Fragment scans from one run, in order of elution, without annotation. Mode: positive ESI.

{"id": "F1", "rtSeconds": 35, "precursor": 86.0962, "mz_values": [84.950,85.494,86.059,86.097], "intensity_values": [10,5,58,100]}

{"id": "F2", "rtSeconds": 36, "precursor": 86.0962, "mz_values": [84.962,86.061,86.096], "intensity_values": [22,50,100]}

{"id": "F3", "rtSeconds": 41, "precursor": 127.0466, "mz_values": [80.046,82.013,82.064,84.045,84.959,89.943,98.059,99.006,100.047,100.086,102.990,109.029,110.023,110.981,115.032,120.981,127.049], "intensity_values": [12,10,26,10,100,9,7,12,9,11,7,34,22,9,10,8,93]}

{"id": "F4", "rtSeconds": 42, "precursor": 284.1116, "mz_values": [75.065,113.968,139.053,149.988,151.153,152.056,162.057,191.023,200.129,220.027,221.086,225.110,241.890,246.134,265.093,265.214,265.257,284.110], "intensity_values": [7,7,9,9,10,18,8,7,11,8,11,9,7,9,8,7,9,100]}

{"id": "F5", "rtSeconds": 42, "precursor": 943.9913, "mz_values": [218.137,258.045,260.086,276.153,326.035,338.078,340.100,341.133,348.075,402.894,477.084,478.097,537.986,539.099,655.101,739.647,840.150,943.995], "intensity_values": [8,9,11,10,8,11,8,8,12,8,9,9,10,8,8,9,8,100]}

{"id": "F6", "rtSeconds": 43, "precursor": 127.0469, "mz_values": [80.008,80.981,82.064,84.043,84.959,98.057,100.078,101.016,102.970,104.041,109.027,109.064,109.099,110.004,110.025,110.059,111.035,127.049], "intensity_values": [5,6,23,8,51,8,8,8,10,8,33,5,7,5,12,5,3,100]}

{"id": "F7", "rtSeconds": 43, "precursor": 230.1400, "mz_values": [83.048,84.957,86.098,88.955,94.060,97.028,98.095,113.037,113.968,140.067,142.093,144.003,145.020,150.067,159.123,176.973,213.099,230.142], "intensity_values": [15,14,13,12,13,15,20,14,14,15,13,13,17,25,14,13,15,100]}

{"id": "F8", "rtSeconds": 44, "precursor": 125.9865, "mz_values": [75.011,78.996,81.035,81.053,82.064,83.049,84.047,84.959,85.029,88.929,95.064,99.043,101.033,102.955,109.020,109.036,114.025,114.042], "intensity_values": [10,7,7,9,20,8,10,100,9,12,7,12,7,9,6,10,9,16]}

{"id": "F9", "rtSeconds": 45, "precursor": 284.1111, "mz_values": [84.082,86.096,95.084,124.008,149.986,152.060,174.969,189.008,194.035,206.993,210.077,221.089,237.031,248.103,264.019,265.162,282.182,284.112], "intensity_values": [4,4,4,4,4,11,4,5,4,5,9,4,4,4,4,4,6,100]}

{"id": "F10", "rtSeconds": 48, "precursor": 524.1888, "mz_values": [97.991,126.024,136.071,141.069,144.103,146.983,149.062,172.117,177.055,196.082,200.127,210.074,285.119,337.107,338.109,339.100,375.079,507.493], "intensity_values": [4,4,4,5,4,4,6,4,4,4,7,28,4,100,24,4,4,4]}

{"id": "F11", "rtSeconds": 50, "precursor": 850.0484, "mz_values": [179.008,228.906,236.955,245.936,269.939,270.093,339.937,359.948,391.937,421.386,524.601,543.963,563.942,563.962,655.980,675.977,808.002,809.025], "intensity_values": [5,11,6,9,4,4,7,4,5,5,5,11,8,9,8,5,100,16]}

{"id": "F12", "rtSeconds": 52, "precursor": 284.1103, "mz_values": [82.064,110.032,121.031,135.031,144.064,152.058,153.053,156.070,161.014,166.071,168.953,171.114,180.065,191.142,227.117,246.131,247.239,284.111], "intensity_values": [4,4,6,7,7,24,6,5,6,6,4,5,7,5,6,5,6,100]}

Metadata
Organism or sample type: Homo sapiens
Mass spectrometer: maXis
Study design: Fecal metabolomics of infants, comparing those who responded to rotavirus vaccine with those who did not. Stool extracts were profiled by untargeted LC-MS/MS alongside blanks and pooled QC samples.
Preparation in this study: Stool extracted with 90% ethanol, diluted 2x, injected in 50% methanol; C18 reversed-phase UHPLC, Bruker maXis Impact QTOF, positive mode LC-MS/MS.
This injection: clinical group: rotavirus vaccine non-responder; material: stool; extract: 90% ethanol; treatment: antibiotic use: <1 month; cesarean delivery: No
Study: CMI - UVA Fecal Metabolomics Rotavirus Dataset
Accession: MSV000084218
